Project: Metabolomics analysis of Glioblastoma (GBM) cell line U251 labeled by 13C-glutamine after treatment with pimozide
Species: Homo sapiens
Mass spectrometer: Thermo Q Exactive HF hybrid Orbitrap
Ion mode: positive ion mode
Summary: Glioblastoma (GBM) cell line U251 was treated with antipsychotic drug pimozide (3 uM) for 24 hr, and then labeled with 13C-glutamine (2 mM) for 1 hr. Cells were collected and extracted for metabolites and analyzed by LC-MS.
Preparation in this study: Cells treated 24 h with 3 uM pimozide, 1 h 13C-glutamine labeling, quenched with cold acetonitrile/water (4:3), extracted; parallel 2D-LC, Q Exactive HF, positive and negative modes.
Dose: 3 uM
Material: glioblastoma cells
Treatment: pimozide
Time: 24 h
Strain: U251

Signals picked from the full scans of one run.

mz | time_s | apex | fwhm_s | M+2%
219.195 | 1138 | 2.7e5 | 3 | -
236.222 | 1138 | 1.8e5 | 2 | -
335.218 | 1138 | 4.6e5 | 4 | -
313.236 | 1138 | 2.3e5 | 5 | -
304.299 | 1138 | 1.3e6 | 4 | -
263.221 | 1140 | 2.0e5 | 3 | -
280.248 | 1140 | 2.5e5 | 2 | -
253.179 | 1140 | 1.7e5 | 4 | -
225.185 | 1140 | 2.8e5 | 4 | -
269.172 | 1141 | 5.5e5 | 2 | -
313.198 | 1141 | 2.1e5 | 2 | -
308.243 | 1142 | 2.3e5 | 2 | -
197.153 | 1142 | 2.1e5 | 6 | -
307.224 | 1142 | 1.7e5 | 5 | -
251.164 | 1144 | 2.3e5 | 6 | -
494.324 | 1144 | 1.9e5 | 2 | -
326.195 | 1144 | 1.8e5 | 2 | -
198.185 | 1145 | 3.0e5 | 4 | -
494.324 | 1147 | 2.3e5 | 2 | -
332.279 | 1147 | 3.3e5 | 2 | -
337.234 | 1147 | 2.3e5 | 3 | -
283.226 | 1149 | 2.2e5 | 3 | -
249.182 | 1149 | 1.3e6 | 2 | -
191.179 | 1149 | 3.9e5 | 3 | -
272.258 | 1149 | 2.3e5 | 3 | -
265.216 | 1149 | 2.0e5 | 2 | -
195.101 | 1149 | 2.8e5 | 3 | -
376.305 | 1151 | 1.9e5 | 3 | -
298.200 | 1153 | 3.7e5 | 2 | -
337.104 | 1154 | 7.0e5 | 2 | -
149.059 | 1154 | 1.8e5 | 2 | -
298.346 | 1156 | 2.2e5 | 4 | -
200.201 | 1158 | 2.3e5 | 3 | -
378.211 | 1159 | 2.0e5 | 2 | -
283.226 | 1162 | 2.1e5 | 5 | -
214.216 | 1163 | 4.1e5 | 2 | -
228.268 | 1165 | 3.6e5 | 18 | -
303.154 | 1166 | 2.2e5 | 2 | -
289.237 | 1166 | 1.8e5 | 3 | -
354.284 | 1167 | 1.2e6 | 2 | 3
317.268 | 1168 | 2.1e5 | 3 | -
149.023 | 1170 | 2.5e5 | 2 | -
74.096 | 1170 | 3.5e5 | 150 | -
251.127 | 1170 | 3.1e5 | 2 | -
332.330 | 1171 | 8.3e5 | 7 | -
496.339 | 1171 | 6.1e5 | 2 | -
333.334 | 1172 | 2.0e5 | 7 | -
294.263 | 1174 | 1.9e5 | 3 | -
241.216 | 1174 | 2.5e5 | 3 | -
295.226 | 1174 | 3.2e5 | 5 | -
309.205 | 1176 | 2.7e5 | 5 | -
219.195 | 1176 | 4.8e5 | 3 | -
236.222 | 1176 | 3.7e5 | 3 | -
200.201 | 1177 | 9.9e5 | 2 | -
325.200 | 1177 | 2.5e5 | 2 | -
372.135 | 1180 | 1.9e5 | 2 | -
327.077 | 1180 | 9.1e5 | 2 | 3
344.104 | 1180 | 2.0e5 | 2 | -
326.377 | 1181 | 1.7e5 | 4 | -
518.321 | 1182 | 4.1e5 | 2 | -
98.984 | 1185 | 2.0e5 | 3 | -
522.355 | 1186 | 4.4e5 | 3 | -
319.224 | 1187 | 4.6e5 | 3 | -
298.245 | 1187 | 2.7e5 | 2 | -
342.299 | 1187 | 2.1e5 | 2 | -
297.242 | 1188 | 1.3e6 | 3 | -
314.268 | 1188 | 5.0e5 | 3 | -
214.216 | 1188 | 3.1e5 | 2 | -
207.116 | 1189 | 3.1e5 | 2 | -
179.085 | 1189 | 1.8e5 | 2 | -
325.142 | 1189 | 1.4e6 | 2 | -
347.124 | 1189 | 4.8e5 | 2 | -
370.200 | 1189 | 2.0e5 | 2 | -
235.169 | 1193 | 4.7e5 | 2 | -
109.101 | 1194 | 3.7e5 | 4 | -
303.252 | 1194 | 2.4e5 | 2 | -
249.184 | 1195 | 3.8e5 | 2 | -
365.135 | 1195 | 3.1e5 | 2 | -
523.358 | 1196 | 2.9e5 | 4 | -
522.355 | 1196 | 9.4e5 | 4 | -
284.330 | 1197 | 1.9e5 | 16 | -
322.237 | 1198 | 4.6e5 | 2 | -
221.117 | 1198 | 4.0e5 | 2 | -
360.361 | 1198 | 2.4e5 | 5 | -
315.135 | 1198 | 1.8e5 | 2 | -
255.231 | 1199 | 3.2e5 | 3 | -
482.360 | 1199 | 2.6e5 | 3 | -
200.201 | 1199 | 5.5e5 | 3 | -
221.153 | 1204 | 9.8e5 | 3 | -
343.153 | 1204 | 6.4e5 | 5 | -
269.208 | 1204 | 3.3e5 | 2 | -
247.226 | 1204 | 1.8e5 | 2 | -
163.075 | 1205 | 6.8e5 | 5 | -
308.279 | 1205 | 6.3e5 | 3 | -
291.252 | 1205 | 2.9e5 | 3 | -
360.180 | 1205 | 5.0e5 | 5 | -
74.096 | 1205 | 4.0e5 | 33 | -
352.305 | 1205 | 1.7e5 | 4 | -
399.250 | 1205 | 1.0e6 | 2 | 3
322.294 | 1205 | 5.6e5 | 3 | -
